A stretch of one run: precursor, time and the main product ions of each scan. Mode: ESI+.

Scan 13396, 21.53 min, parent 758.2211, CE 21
m/z | intensité
100.9370 | 41
149.0451 | 79
158.9640 | 51
221.0847 | 97
225.0425 | 53
239.0953 | 62
281.0505 | 160
299.0614 | 323
341.0185 | 93
355.0698 | 83
359.0289 | 164
415.0360 | 180
418.7817 | 47
429.0891 | 121
475.0002 | 45
503.1078 | 137
550.5621 | 42
758.2220 | 999

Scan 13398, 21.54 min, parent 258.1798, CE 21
m/z | intensité
57.9498 | 37
64.0543 | 30
166.7948 | 30
196.0050 | 67
216.2163 | 32
258.1786 | 999

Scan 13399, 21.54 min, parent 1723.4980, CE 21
m/z | intensité
311.3946 | 999
330.3250 | 758
358.4940 | 700
488.1265 | 815
511.0469 | 743
560.9498 | 835
570.8124 | 829
636.2220 | 756
865.6475 | 745
1159.2172 | 782
1188.7736 | 812

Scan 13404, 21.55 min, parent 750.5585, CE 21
m/z | intensité
88.1121 | 999
750.5583 | 587

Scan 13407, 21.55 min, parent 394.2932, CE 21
m/z | intensité
62.9467 | 278
68.9809 | 373
72.0057 | 302
73.0162 | 325
112.9382 | 282
114.9144 | 319
121.1010 | 361
147.1443 | 264
149.0231 | 497
151.0280 | 420
151.9088 | 325
209.1177 | 999
335.3047 | 317
394.2983 | 380

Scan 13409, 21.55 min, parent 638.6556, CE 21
m/z | intensité
70.0756 | 135
81.0182 | 145
88.9078 | 157
102.1277 | 999
103.1312 | 161
392.3985 | 157
538.5361 | 260
546.5823 | 150
582.7421 | 156
629.3861 | 158

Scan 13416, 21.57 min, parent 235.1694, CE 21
m/z | intensité
57.9588 | 11
235.1691 | 999

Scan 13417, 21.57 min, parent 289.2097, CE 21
m/z | intensité
58.9727 | 97
58.9779 | 137
62.0942 | 118
67.0518 | 107
69.9066 | 104
88.1120 | 999
119.0827 | 119

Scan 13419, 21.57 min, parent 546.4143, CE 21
m/z | intensité
156.1383 | 999
158.9639 | 441
236.8694 | 483
330.8773 | 398
342.3810 | 394
362.3160 | 391
367.4259 | 453

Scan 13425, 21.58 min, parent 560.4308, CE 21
m/z | intensité
95.0670 | 617
123.1383 | 690
170.1541 | 999
208.8367 | 697
219.0562 | 768
257.8758 | 737
414.7805 | 744

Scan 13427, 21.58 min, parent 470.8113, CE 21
m/z | intensité
59.0170 | 332
65.0199 | 381
80.9479 | 498
93.1095 | 388
102.1277 | 999
461.2120 | 358

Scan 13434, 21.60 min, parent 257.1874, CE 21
m/z | intensité
158.0832 | 8
160.9831 | 8
195.0126 | 15
196.0051 | 10
197.0720 | 8
203.0854 | 41
204.1961 | 8
235.0743 | 10
257.1876 | 999

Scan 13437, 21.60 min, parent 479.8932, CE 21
m/z | intensité
59.9980 | 38
88.1120 | 999
89.1154 | 241
114.0078 | 41
117.8921 | 40
138.9924 | 40
358.3947 | 44
361.7932 | 213
379.8047 | 53
420.8438 | 95
479.8935 | 82

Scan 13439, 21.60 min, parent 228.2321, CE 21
m/z | intensité
168.1746 | 150
228.2321 | 999

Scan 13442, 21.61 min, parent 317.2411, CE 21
m/z | intensité
84.9421 | 83
102.1277 | 999
140.8294 | 70

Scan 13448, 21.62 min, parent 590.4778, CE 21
m/z | intensité
67.0082 | 169
102.1277 | 999
216.9569 | 183
224.7577 | 201
235.0468 | 190
330.8450 | 577
580.4189 | 237

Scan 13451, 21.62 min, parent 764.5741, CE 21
m/z | intensité
102.1277 | 999
764.5742 | 352

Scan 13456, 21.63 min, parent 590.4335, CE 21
m/z | intensité
102.1277 | 999
139.9992 | 172
250.2201 | 170
287.8136 | 170
330.8459 | 330
354.2416 | 176
590.4323 | 295

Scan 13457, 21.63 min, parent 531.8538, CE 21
m/z | intensité
88.8845 | 226
96.1065 | 245
142.1226 | 999
315.1265 | 240
437.0631 | 224
475.5114 | 237
488.3259 | 223

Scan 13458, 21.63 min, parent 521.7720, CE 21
m/z | intensité
60.8932 | 128
102.1275 | 175
117.0195 | 129
207.2063 | 127
210.8991 | 123
248.2332 | 143
284.6971 | 138
299.8228 | 120
330.8448 | 999
423.0780 | 128
521.7719 | 655

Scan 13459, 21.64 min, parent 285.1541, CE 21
m/z | intensité
71.8876 | 91
116.9663 | 486
125.9492 | 85
159.0132 | 492
199.0443 | 135
201.0603 | 522
241.0916 | 181
243.1070 | 805
285.1537 | 999

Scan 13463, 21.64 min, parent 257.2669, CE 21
m/z | intensité
57.0736 | 9
130.9820 | 16
195.0129 | 30
196.0056 | 14
257.2668 | 999

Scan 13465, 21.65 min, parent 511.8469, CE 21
m/z | intensité
89.0598 | 517
133.0859 | 584
327.2021 | 764
406.7905 | 830
469.8021 | 999
471.7695 | 474
487.8083 | 450

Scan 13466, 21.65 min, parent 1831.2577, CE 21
m/z | intensité
154.3109 | 758
183.8157 | 671
225.5799 | 853
231.9441 | 734
238.8774 | 803
248.4706 | 746
319.5656 | 740
574.0338 | 869
621.9442 | 793
1696.4424 | 877
1759.4423 | 999

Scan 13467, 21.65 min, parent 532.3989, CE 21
m/z | intensité
66.0187 | 194
142.1227 | 999
142.1858 | 157
237.0400 | 163
378.8993 | 157

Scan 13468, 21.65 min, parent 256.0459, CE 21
m/z | intensité
125.1074 | 94
157.0794 | 77
194.0092 | 612
256.0461 | 999

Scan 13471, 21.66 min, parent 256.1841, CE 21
m/z | intensité
125.1074 | 7
194.0091 | 40
256.1840 | 999

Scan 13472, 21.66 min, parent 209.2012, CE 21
m/z | intensité
149.0233 | 39
167.0340 | 7
209.2011 | 999

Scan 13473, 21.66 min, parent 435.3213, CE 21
m/z | intensité
58.0057 | 249
58.9098 | 252
239.2596 | 291
435.3259 | 999

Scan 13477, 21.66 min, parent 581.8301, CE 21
m/z | intensité
96.0892 | 581
127.8316 | 670
202.0657 | 999
240.2966 | 662
443.3456 | 703

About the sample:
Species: Homo sapiens; human cytomegalovirus
Mass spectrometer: Thermo Orbitrap Exploris 240
Preparation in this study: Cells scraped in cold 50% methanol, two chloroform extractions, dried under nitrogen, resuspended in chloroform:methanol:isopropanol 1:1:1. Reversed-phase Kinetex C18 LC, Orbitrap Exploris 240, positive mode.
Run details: material: cultured primary fibroblast cells; method: positive mode, reversed phase C18; treatment: HCMV infection with vehicle (water); strain: primary human foreskin fibroblasts (HFF); time: 72 hours post infection
Data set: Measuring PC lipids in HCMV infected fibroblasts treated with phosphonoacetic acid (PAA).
